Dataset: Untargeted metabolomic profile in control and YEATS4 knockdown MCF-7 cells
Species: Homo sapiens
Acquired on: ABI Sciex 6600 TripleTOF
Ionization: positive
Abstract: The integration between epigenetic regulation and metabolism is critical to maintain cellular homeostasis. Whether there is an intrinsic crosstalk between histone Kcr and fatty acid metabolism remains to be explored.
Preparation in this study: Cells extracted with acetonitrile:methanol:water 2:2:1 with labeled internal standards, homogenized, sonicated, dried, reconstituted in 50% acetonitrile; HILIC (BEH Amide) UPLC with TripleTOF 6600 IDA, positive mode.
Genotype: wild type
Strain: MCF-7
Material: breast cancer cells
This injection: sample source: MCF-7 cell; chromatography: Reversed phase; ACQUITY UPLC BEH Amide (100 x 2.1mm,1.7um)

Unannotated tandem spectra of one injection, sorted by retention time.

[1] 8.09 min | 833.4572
MAJOR (above 20% of base peak): m/z 86.0988,148.0647,833.4605
MINOR (below 20%): m/z 44.0495,60.0457,70.0666,72.0808,84.0456,101.0732,102.0575,114.0601,120.0873,136.0785,187.0736,259.0945,300.1383,401.2087,514.2753

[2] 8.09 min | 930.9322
MAJOR (above 20% of base peak): m/z 86.1001,102.0575,114.0571,120.0827,130.0531,148.0664,159.0856,187.0774,300.1285,401.2313,514.2753,722.3902,722.8700,827.0057,832.5195
MINOR (below 20%): m/z 70.0655,74.0629,81.0705

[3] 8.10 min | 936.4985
MAJOR (above 20% of base peak): m/z 68.0474,70.0666,86.1001,187.0813,204.0841,215.7998,245.2194,251.1573,300.1797,413.2131,470.2402,656.0748,709.8405,722.8776,853.5746,886.1901,907.6508,936.5026

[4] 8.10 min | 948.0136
MAJOR (above 20% of base peak): m/z 184.0812,514.2657,786.3983,856.8790,886.1984,936.5586,948.0123
MINOR (below 20%): m/z 187.0832,255.2676,259.1964,263.3146,264.0723,267.7229,301.1617,302.1601,314.8073,335.6506,365.7385

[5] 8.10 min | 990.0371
MAJOR (above 20% of base peak): m/z 70.0666,102.0575,114.0586,187.0755,272.1376,300.1358,347.1772,413.2188,514.2657,948.0209,957.1949,957.5123,981.8484,987.9304,990.0386
MINOR (below 20%): m/z 148.0698,171.0843,229.8345

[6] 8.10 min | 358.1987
MAJOR (above 20% of base peak): m/z 184.0811
MINOR (below 20%): m/z 70.0666,81.0375,86.0975,98.9887,109.0345,125.0079,127.0415,166.0791,175.1261,207.0217,256.9745,323.0112,341.1051

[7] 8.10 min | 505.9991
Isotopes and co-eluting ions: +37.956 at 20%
MAJOR (above 20% of base peak): m/z 136.0702,184.0830,248.1063,296.9667,323.0465,346.0807,376.9362,391.9422,408.0383,426.0581,429.0338
MINOR (below 20%): m/z 70.0654,97.0325,99.0348,125.0016,129.0724,175.1280,192.0286

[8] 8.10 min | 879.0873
MAJOR (above 20% of base peak): m/z 70.0689,84.0456,86.0988,87.0573,102.0561,114.0585,141.0678,148.0663,171.0860,187.0831,215.1498,226.1294,259.0989,276.1350,285.1352,300.1405,301.1299,514.2750

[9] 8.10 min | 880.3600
MAJOR (above 20% of base peak): m/z 70.0666,84.0456,86.0988,101.0745,102.0561,114.0555,115.0588,120.0826,130.0466,148.0612,171.0805,187.0734,200.1102,228.1352,300.1357,347.1770,413.2213,841.1050

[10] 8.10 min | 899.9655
MAJOR (above 20% of base peak): m/z 899.9649
MINOR (below 20%): m/z 86.1040,109.9639,169.0699,184.0735,185.1218,187.0888,188.1109,230.1690,243.8655,253.1656,300.1186,303.1378,347.1822,506.0789,563.7088,653.3989,880.6798

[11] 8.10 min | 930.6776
MAJOR (above 20% of base peak): m/z 70.0689,84.0494,86.0962,101.0717,102.0589,114.0615,120.0842,148.0680,171.0805,187.0811,215.1478,259.1011,300.1284,347.1665,413.2299,514.2686,900.2221,900.4667

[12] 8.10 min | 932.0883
MAJOR (above 20% of base peak): m/z 86.0962,102.0603,114.0630,148.0680,171.0823,187.0734,272.1397,300.1259,301.1396,413.2185,414.2333,514.2750
MINOR (below 20%): m/z 44.0514,70.0689,84.0494,101.0774,120.0857,130.0498

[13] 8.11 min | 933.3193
MAJOR (above 20% of base peak): m/z 70.0678,72.0807,84.0481,86.0988,102.0575,114.0585,148.0680,171.0842,187.0792,233.0692,258.1180,300.1357,301.1323,347.1665,385.2076,401.2141,413.2299,514.2686

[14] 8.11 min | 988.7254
MAJOR (above 20% of base peak): m/z 70.0678,86.0988,102.0603,114.0570,120.0857,187.0773,300.1308,330.1426,413.2099,470.2369,514.2654,515.2858,956.5422
MINOR (below 20%): m/z 74.0605,171.0787,184.0830,241.0884,244.0938

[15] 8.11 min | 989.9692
MAJOR (above 20% of base peak): m/z 70.0666,86.0988,114.0555,148.0663,171.0842,187.0773,244.1047,300.1284,301.1371,413.2213,414.2219,514.2622,918.7943,957.1986,957.5161,986.5433,987.8503
MINOR (below 20%): m/z 159.0766

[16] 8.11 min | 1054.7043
MAJOR (above 20% of base peak): m/z 70.0666,187.0715,300.1332,413.2213,414.2133,514.2718,515.2794,1052.3118,1054.7157
MINOR (below 20%): m/z 44.0504,101.0745,114.0570,148.0663,184.0811,229.0871,357.1617,516.2816,521.7244

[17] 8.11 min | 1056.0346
MAJOR (above 20% of base peak): m/z 86.0962,114.0570,148.0663,187.0754,300.1332,396.7367,413.2328,514.2718,515.2794,601.1996,1047.8306,1049.4825,1051.3226,1051.8787,1052.2206,1052.5717,1053.3651,1053.5020

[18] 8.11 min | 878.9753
MAJOR (above 20% of base peak): m/z 84.0507,86.1014,88.0396,102.0589,114.0570,148.0663,187.0773,300.1308
MINOR (below 20%): m/z 58.9400,70.0666,72.0819,74.0592,115.0603,144.0850,159.0819,330.1477,341.1154,347.1691

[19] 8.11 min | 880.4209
MAJOR (above 20% of base peak): m/z 70.0666,86.0975,102.0546,148.0646,187.0792
MINOR (below 20%): m/z 84.0443,88.0409,114.0540,136.0768,272.1560,276.1327,300.1357,301.1299,330.1426,401.2197,413.2156,472.2229,514.2845

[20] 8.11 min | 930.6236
MAJOR (above 20% of base peak): m/z 70.0666,84.0494,86.0988,101.0689,102.0575,114.0585,120.0873,141.0711,148.0663,159.0819,187.0811,215.1436,300.1332,347.1770,401.2253,413.2242,514.2590,747.0468

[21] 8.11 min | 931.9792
MAJOR (above 20% of base peak): m/z 70.0654,84.0494,86.0962,88.0409,102.0561,114.0570,120.0857,148.0629,171.0823,187.0792,188.0840,215.1478,259.1011,272.1351,300.1332,401.2141,413.2242,514.2686

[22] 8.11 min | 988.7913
MAJOR (above 20% of base peak): m/z 72.0831,84.0443,86.1001,102.0589,104.0548,114.0600,148.0646,187.0773,218.1575,244.1025,300.1308,301.1250,319.2185,413.2156,470.2399,709.3533,801.4133,956.5291

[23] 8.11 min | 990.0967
MAJOR (above 20% of base peak): m/z 72.0902,84.0456,86.0975,104.0534,114.0585,120.0857,187.0811,218.1555,229.0935,244.1025,319.2160,357.1458,413.2242,450.2487,470.2369,709.3795,957.1986,957.5247

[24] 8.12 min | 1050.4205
MAJOR (above 20% of base peak): m/z 72.0819,86.1014,104.0577,120.0811,184.0773,218.1638,244.1047,245.1004,319.2059,357.1484,450.2547,470.2430,709.3682,710.3755,808.4547,955.4949,957.5204,972.7139

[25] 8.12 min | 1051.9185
MAJOR (above 20% of base peak): m/z 86.1014,104.0534,120.0826,147.1153,218.1513,226.0893,229.0893,244.1135,319.2085,357.1431,470.2460,571.2885,581.3085,709.3608,994.7308,1022.3659,1049.4142,1049.7239

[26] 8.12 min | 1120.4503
MAJOR (above 20% of base peak): m/z 137.0852,184.0754,218.1596,244.1113,246.1136,302.1135,319.2085,470.2552,808.4427,844.3934,952.5519,956.4987,973.1303,994.5225,1023.2109,1067.5432,1086.5546,1109.7797

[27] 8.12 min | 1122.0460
MAJOR (above 20% of base peak): m/z 319.2059,357.1511,1120.1929,1120.3857,1120.5175
MINOR (below 20%): m/z 72.0831,86.0949,184.0811,218.1617,244.1091,411.2468,450.2606,470.2338,471.2431,571.2851,1119.1818,1119.5204,1119.7037

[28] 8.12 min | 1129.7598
MAJOR (above 20% of base peak): m/z 1120.8468,1129.7476
MINOR (below 20%): m/z 86.1014,274.1465,300.1576,994.3275,1053.5613,1093.2124,1117.3584,1118.2041,1118.9374,1120.2540,1120.7197,1121.8539,1121.9763,1122.0986,1122.4518,1123.3748

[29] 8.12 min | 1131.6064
MAJOR (above 20% of base peak): m/z 70.0642,84.0468,102.0603,183.1537,187.0792,215.1581,274.1535,1040.9814,1105.6730,1125.0146,1127.6748,1128.5386,1128.6897,1128.8077,1129.7003,1129.8893,1130.0262,1131.6189

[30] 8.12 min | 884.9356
MAJOR (above 20% of base peak): m/z 72.0819,86.0988,102.0575,104.0563,120.0858,200.1103,244.1070,357.1619,358.1506,439.2504,443.2446,450.2638,451.2604,470.2401,581.2952,709.3648,808.4630
MINOR (below 20%): m/z 215.1046

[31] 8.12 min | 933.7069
MAJOR (above 20% of base peak): m/z 72.0819,84.0495,86.0975,102.0575,104.0534,120.0827,187.0755,216.1116,244.1004,246.1115,319.2186,357.1539,470.2340,473.1856,581.2917,709.3873,795.8970,808.4311

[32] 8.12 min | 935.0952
MAJOR (above 20% of base peak): m/z 72.0819,86.1001,102.0561,104.0563,120.0842,173.0642,244.1048,319.2161,357.1539,470.2523,473.1887,709.3798
MINOR (below 20%): m/z 84.0508,88.0409,136.0818,229.0872,471.2402,581.3155

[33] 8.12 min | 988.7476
MAJOR (above 20% of base peak): m/z 72.0807,86.0975,87.0573,104.0549,114.0571,120.0858,136.0785,218.1556,244.1048,319.2111,357.1512,358.1453,413.2244,450.2578,470.2340,683.2878,955.5084,962.6680

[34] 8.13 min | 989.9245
MAJOR (above 20% of base peak): m/z 70.0678,72.0831,86.0962,120.0842,147.1171,218.1493,229.0872,244.1048,245.1093,319.2086,357.1566,422.1713,450.2608,470.2493,571.2853,581.3087,709.3648,957.5339

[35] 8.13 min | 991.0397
MAJOR (above 20% of base peak): m/z 72.0831,86.0988,120.0827,218.1597,244.1004,319.2086,357.1592,450.2549,470.2462,473.1734,709.3611,796.4164,808.4510
MINOR (below 20%): m/z 84.0443,101.0760,102.0561,104.0549,136.0818

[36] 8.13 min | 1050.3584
MAJOR (above 20% of base peak): m/z 72.0819,84.0469,86.1001,104.0549,120.0827,201.0916,218.1618,244.1114,319.2061,320.2213,357.1486,358.1506,450.2727,458.2011,470.2432,581.2748,709.3573,808.4590

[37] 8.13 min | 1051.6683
MAJOR (above 20% of base peak): m/z 72.0819,86.1014,218.1597,244.0961,319.2086,357.1566,450.2638,470.2553,709.3760,808.4391,957.5121,1049.3510
MINOR (below 20%): m/z 147.1171,302.1087,320.2213,471.2372,488.2342,1051.6649

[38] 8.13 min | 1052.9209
MAJOR (above 20% of base peak): m/z 72.0819,86.0962,187.0716,228.1395,244.1026,319.2010,357.1512,450.2489,470.2340,709.3723,808.3831,955.4867,1012.3299,1019.7348,1049.8518,1050.7445,1050.8629,1050.9813

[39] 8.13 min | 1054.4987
MAJOR (above 20% of base peak): m/z 72.0831,86.1014,187.0697,199.1195,244.1026,300.1407,319.2010,357.1512,413.2044,450.2519,470.2462,490.2267,581.2917,635.3057,637.8339,998.5335,1051.3505,1052.2301

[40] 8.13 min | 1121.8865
MAJOR (above 20% of base peak): m/z 218.1576,244.0983,319.2086,357.1486,450.2608,470.2401,471.2463,709.3685,1012.3344,1023.3732,1037.9507,1038.1409,1053.2288,1054.4058,1054.6021,1060.7769,1060.9600,1119.5819

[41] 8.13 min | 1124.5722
MAJOR (above 20% of base peak): m/z 86.1066,120.0904,215.1066,319.2161,357.1459,746.8666,1012.5446,1013.3407,1038.5575,1041.8936,1120.5743,1120.7814,1120.9178,1121.1155,1121.7179,1121.9956,1122.1980,1122.3628

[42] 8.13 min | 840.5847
MAJOR (above 20% of base peak): m/z 70.0666,72.0831,84.0495,86.1027,90.9310,101.0746,104.0577,114.0586,120.0889,186.0945,199.1433,201.1015,214.1246,244.1004,245.7478,246.1093,571.3021,808.1474

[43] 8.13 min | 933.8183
MAJOR (above 20% of base peak): m/z 56.0481,72.0843,84.0443,86.0975,101.0732,104.0549,120.0827,136.0768,244.1070,246.1159,319.2061,357.1566,358.1532,442.2599,470.2523,571.2954,709.3499,809.4384

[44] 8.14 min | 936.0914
MAJOR (above 20% of base peak): m/z 72.0819,86.0988,104.0534,120.0827,244.1114,357.1619,470.2432,571.3088,581.3087,709.3835,710.3533,884.4169
MINOR (below 20%): m/z 101.0760,114.0586,147.1154,201.1334,218.1535,226.0978

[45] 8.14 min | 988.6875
MAJOR (above 20% of base peak): m/z 72.0819,86.0975,104.0534,120.0796,218.1597,244.1048,319.2061,357.1459,358.1692,450.2549,470.2493,471.2341,581.2917,709.3760,955.5040,956.5209
MINOR (below 20%): m/z 102.0561,114.0586

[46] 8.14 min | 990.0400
MAJOR (above 20% of base peak): m/z 72.0819,86.1001,102.0575,104.0563,120.0812,218.1639,229.0979,244.1004,319.2061,357.1512,450.2549,470.2432,581.2917,709.3723,808.4271,955.5214,966.5090,972.5215

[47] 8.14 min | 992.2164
MAJOR (above 20% of base peak): m/z 72.0855,84.0456,86.0988,104.0534,120.0827,136.0801,187.0735,218.1618,231.1103,244.1004,245.1071,319.2036,357.1539,470.2523,583.3096,709.3723,731.3433,990.0339

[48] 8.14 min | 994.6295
MAJOR (above 20% of base peak): m/z 72.0843,86.0988,218.1576,239.9116,319.2161,357.1512,394.0793,470.2493,471.2311,534.7576,737.3758,756.8627,792.3920,896.7682,958.4647,987.6785,991.5026,992.5207

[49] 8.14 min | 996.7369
MAJOR (above 20% of base peak): m/z 86.0962,226.0851,227.1090,232.0813,319.2061,437.2145,572.2800,607.8099,911.8005,955.5258,956.2471,990.0339,990.3878,994.4387,994.5628,994.8154,994.9218,995.0504

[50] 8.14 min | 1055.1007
MAJOR (above 20% of base peak): m/z 229.0957,1055.1086
MINOR (below 20%): m/z 104.0563,120.0842,244.1004,470.2401,709.3461,808.4391,955.1522,972.3374,996.6559,996.9709,1009.9123,1024.0476,1035.5524,1036.9141,1043.4229,1045.9211

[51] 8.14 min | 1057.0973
MAJOR (above 20% of base peak): m/z 86.0975,104.0534,184.0831,218.1597,244.0983,319.2111,513.7590,958.9869,966.0109,1029.8574,1041.5306,1052.1846,1053.2424,1054.3647,1054.9124,1055.1771,1055.5515,1057.0953

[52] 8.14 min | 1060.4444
MAJOR (above 20% of base peak): m/z 72.0843,246.1137,314.1891,414.2878,470.2371,939.9548,1029.7897,1037.9597,1053.5343,1054.4149,1054.6066,1056.7527,1057.1456,1057.3650,1057.5844,1057.6940,1057.8037,1060.4519

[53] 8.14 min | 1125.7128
MAJOR (above 20% of base peak): m/z 95.0657,200.8983,265.1307,396.4514,408.8252,415.2867,803.6072,1012.1868,1051.9840,1057.2233,1059.9668,1060.3192,1060.4519,1060.9279,1084.5500,1106.3884,1121.6472,1123.6721

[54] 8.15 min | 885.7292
MAJOR (above 20% of base peak): m/z 56.0502,72.0855,84.0469,86.0988,88.0435,102.0632,104.0563,120.0888,136.0801,201.1294,214.1266,227.1090,229.0893,244.1114,302.1282,357.1512,470.2492,709.3684

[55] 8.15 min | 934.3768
MAJOR (above 20% of base peak): m/z 70.0678,72.0843,84.0456,86.1014,102.0561,104.0548,114.0630,120.0858,228.1437,244.1048,319.2085,357.1538,450.2488,470.2644,701.3213,709.3609,745.8798,808.4389

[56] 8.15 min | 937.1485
MAJOR (above 20% of base peak): m/z 70.0690,72.0843,86.0975,88.0422,102.0575,104.0577,114.0585,120.0842,133.0673,136.0801,171.1155,201.0916,206.2520,244.1070,357.1512,358.1612,470.2492,709.3684

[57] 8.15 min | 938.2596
MAJOR (above 20% of base peak): m/z 70.0643,72.0843,86.1014,87.1058,88.0422,104.0563,114.0615,120.0827,184.0754,216.1136,244.1026,319.2110,450.2667,470.2309,471.2523,523.3790,709.3721,795.4092

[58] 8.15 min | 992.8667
MAJOR (above 20% of base peak): m/z 72.0831,86.1001,104.0563,229.0957,244.1048,245.0983,357.1512,405.2215,413.2186,450.2458,470.2644,810.1100,826.0922,873.2263,885.9094,887.9477,905.4839,967.0113

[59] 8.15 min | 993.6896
MAJOR (above 20% of base peak): m/z 72.0807,184.0773,244.1004,308.9153,319.2085,328.1437,342.1650,343.1743,349.1727,357.1406,359.1379,364.7822,390.4413,401.2001,470.2461,571.3020,938.6281,980.0961

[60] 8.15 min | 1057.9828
MAJOR (above 20% of base peak): m/z 72.0795,86.1014,228.0397,244.1004,320.2137,620.8337,621.8321,671.3678,706.3659,755.4018,991.6352,992.1486,992.7463,1012.3476,1054.6110,1055.5787,1055.7020,1055.8115

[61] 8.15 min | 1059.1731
MAJOR (above 20% of base peak): m/z 184.0793,229.1829,244.1004,256.2115,273.7930,274.0465,281.3109,319.2161,336.0419,337.8555,339.8915,348.3984,470.2522,1053.2969,1054.8209,1056.7205,1057.0952,1057.4470

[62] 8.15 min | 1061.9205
MAJOR (above 20% of base peak): m/z 184.0831,199.1095,244.1070,262.0777,273.7907,290.8592,319.2085,386.8313,435.9606,442.0588,455.4645,490.4009,520.7363,559.9647,614.1669,1006.5385,1053.0415,1057.4425

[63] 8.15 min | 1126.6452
MAJOR (above 20% of base peak): m/z 134.0483,231.0996,302.7930,308.0613,319.2211,321.2179,335.6865,340.6952,357.1591,374.9145,556.2761,1051.0449,1057.1912,1059.2759,1060.4608,1060.6805,1062.0449,1062.4434

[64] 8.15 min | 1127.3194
MAJOR (above 20% of base peak): m/z 87.9473,184.0793,315.1464,403.0996,408.7513,461.4316,507.2874,510.1117,574.1137,581.4780,635.1497,652.4833,770.7712,778.2101,1015.1487,1119.3561,1124.1807,1125.7079

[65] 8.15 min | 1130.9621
MAJOR (above 20% of base peak): m/z 274.1536,1033.0527,1068.3517,1124.4493,1124.9819,1127.2504,1127.5712,1127.8496,1128.0337,1128.8788
MINOR (below 20%): m/z 175.1131,183.7762,184.0793,204.1021,239.1242,275.1574,279.2709,280.3264

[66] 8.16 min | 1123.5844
MAJOR (above 20% of base peak): m/z 1123.5776
MINOR (below 20%): m/z 84.0817,120.0842,147.1153,184.0869,204.0981,244.1048,246.1136,263.0478,319.2136,357.1591,470.2492,726.0812,994.5139,1076.1981,1120.5459,1121.7129,1121.9718

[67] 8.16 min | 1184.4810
MAJOR (above 20% of base peak): m/z 184.0735,307.8566,325.1263,382.7292,451.1558,462.1050,487.1913,519.2141,561.7620,585.5416,613.1782,649.2457,676.5851,811.3305,843.3322,973.3761,1123.4457,1123.6483

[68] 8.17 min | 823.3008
MAJOR (above 20% of base peak): m/z 823.2958
MINOR (below 20%): m/z 70.0702,86.0975,129.1124,184.0793,791.2059,820.6325,820.7936,820.9184,821.0634

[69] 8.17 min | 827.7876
MAJOR (above 20% of base peak): m/z 827.7900
MINOR (below 20%): m/z 745.1741,773.6772,773.9352,810.2825,810.4545,810.6266,810.7786,823.4571,823.6386,823.7999,824.9500,825.1195,825.2891,825.4546,825.5717,825.7090,826.2179

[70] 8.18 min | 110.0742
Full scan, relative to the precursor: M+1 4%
MAJOR (above 20% of base peak): m/z 56.0503,66.0361,81.0464,82.0579,83.0667,93.0486
MINOR (below 20%): m/z 43.0479,46.0625,47.9218,49.0609,51.0112,51.9318,54.0328,55.0437,57.0744,59.9042,69.0469,110.0716

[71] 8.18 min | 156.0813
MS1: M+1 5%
MAJOR (above 20% of base peak): m/z 83.0616,93.0459,110.0760
MINOR (below 20%): m/z 56.0513,66.0361,68.0486,81.0452,82.0541,95.0630,111.0602

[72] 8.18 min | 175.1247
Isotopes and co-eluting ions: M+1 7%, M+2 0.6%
MAJOR (above 20% of base peak): m/z 70.0666
MINOR (below 20%): m/z 60.0577,71.0500,72.0820,116.0726,130.1012

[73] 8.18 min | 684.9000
MAJOR (above 20% of base peak): m/z 70.0666,655.7761
MINOR (below 20%): m/z 71.0500,116.0726,130.0531,148.0630,244.1357,402.2313,402.7275,430.1176,543.3031,635.3484,638.7607,655.5674,655.9885,656.1756,656.4097,661.1747

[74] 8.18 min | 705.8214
MAJOR (above 20% of base peak): m/z 86.0975,569.2752,655.9669,705.8248
MINOR (below 20%): m/z 56.0524,69.0680,84.0456,104.0563,106.0542,114.0571,129.1076,244.1400,655.7833,661.3735,676.0701,700.3469,703.5379,703.6870
